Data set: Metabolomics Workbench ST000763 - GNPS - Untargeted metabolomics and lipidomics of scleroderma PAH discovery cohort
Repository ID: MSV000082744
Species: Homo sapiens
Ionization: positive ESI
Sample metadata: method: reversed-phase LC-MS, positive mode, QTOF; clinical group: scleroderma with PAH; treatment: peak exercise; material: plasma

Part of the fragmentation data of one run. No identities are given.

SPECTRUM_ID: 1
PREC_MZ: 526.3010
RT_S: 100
# ProductMz|RelativeIntensity
59.066|4
86.095|6
88.078|13
89.058|2
100.115|23
104.106|10
133.086|16
162.945|2
175.093|4
184.064|7
184.079|24
185.070|4
186.083|9
263.127|3
293.179|11
327.199|36
341.174|27
349.188|12
445.399|20
455.378|7
466.136|17
483.254|25
491.380|21
491.408|28
508.296|7
508.361|4
509.377|11
509.409|4
518.318|27
522.340|4
526.297|100

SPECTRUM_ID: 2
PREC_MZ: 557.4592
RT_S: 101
# ProductMz|RelativeIntensity
89.061|20
90.066|4
119.086|6
133.086|35
134.088|13
177.112|16
178.117|8
221.136|5
265.167|4
280.241|5
327.203|6
328.204|5
371.226|85
372.234|100
392.373|5
481.331|4
498.342|11
499.348|51
504.413|16
518.312|10
522.425|21
526.304|12
526.804|6
527.310|8
540.424|57

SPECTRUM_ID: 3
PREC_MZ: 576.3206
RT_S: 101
# ProductMz|RelativeIntensity
100.113|11
165.032|4
183.041|11
229.002|36
379.107|10
435.169|100
477.217|95
576.319|87

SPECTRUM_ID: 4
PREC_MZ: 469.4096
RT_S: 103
# ProductMz|RelativeIntensity
89.061|19
90.064|4
133.086|26
134.089|9
177.112|14
178.115|7
195.122|3
239.149|4
283.174|100
284.178|99
415.357|5
433.368|8
451.367|3
452.366|64

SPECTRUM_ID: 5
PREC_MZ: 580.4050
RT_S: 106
# ProductMz|RelativeIntensity
184.073|10
504.347|6
522.356|100
580.407|19

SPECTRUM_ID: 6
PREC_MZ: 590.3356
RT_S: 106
# ProductMz|RelativeIntensity
100.113|5
183.041|8
229.002|25
379.108|8
435.171|100
491.233|43
590.338|63

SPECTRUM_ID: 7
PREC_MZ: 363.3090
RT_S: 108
# ProductMz|RelativeIntensity
57.071|3
59.068|3
89.062|10
133.089|16
177.114|8
195.122|61
242.949|10
242.992|9
251.047|13
280.126|4
280.180|4
281.178|5
303.105|4
303.219|100
304.228|12
321.237|4
322.198|4
322.282|3
345.215|4

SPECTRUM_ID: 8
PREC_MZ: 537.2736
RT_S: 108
# ProductMz|RelativeIntensity
165.033|6
183.042|9
184.044|4
229.003|35
230.005|10
379.110|8
380.104|6
435.170|40
436.174|100
477.186|71
478.207|5
491.229|5
492.239|42
502.396|6
520.275|4
520.414|7

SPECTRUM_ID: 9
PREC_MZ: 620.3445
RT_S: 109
# ProductMz|RelativeIntensity
100.113|7
184.072|10
213.051|10
259.013|21
409.119|4
457.199|3
465.180|100
504.279|7
521.242|27
560.302|9
560.370|3
603.461|3

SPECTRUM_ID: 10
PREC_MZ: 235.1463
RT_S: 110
# ProductMz|RelativeIntensity
57.072|3
179.108|12
189.077|6
203.084|6
205.100|22
219.114|7
219.125|3
220.125|100

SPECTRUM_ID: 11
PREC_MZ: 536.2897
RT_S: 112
# ProductMz|RelativeIntensity
165.030|4
183.041|11
229.003|31
379.108|7
435.171|100
491.233|28
501.391|5
519.267|5
519.406|5
536.293|29

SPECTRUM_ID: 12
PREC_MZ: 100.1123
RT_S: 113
# ProductMz|RelativeIntensity
53.042|4
55.058|100
83.087|73
100.114|65
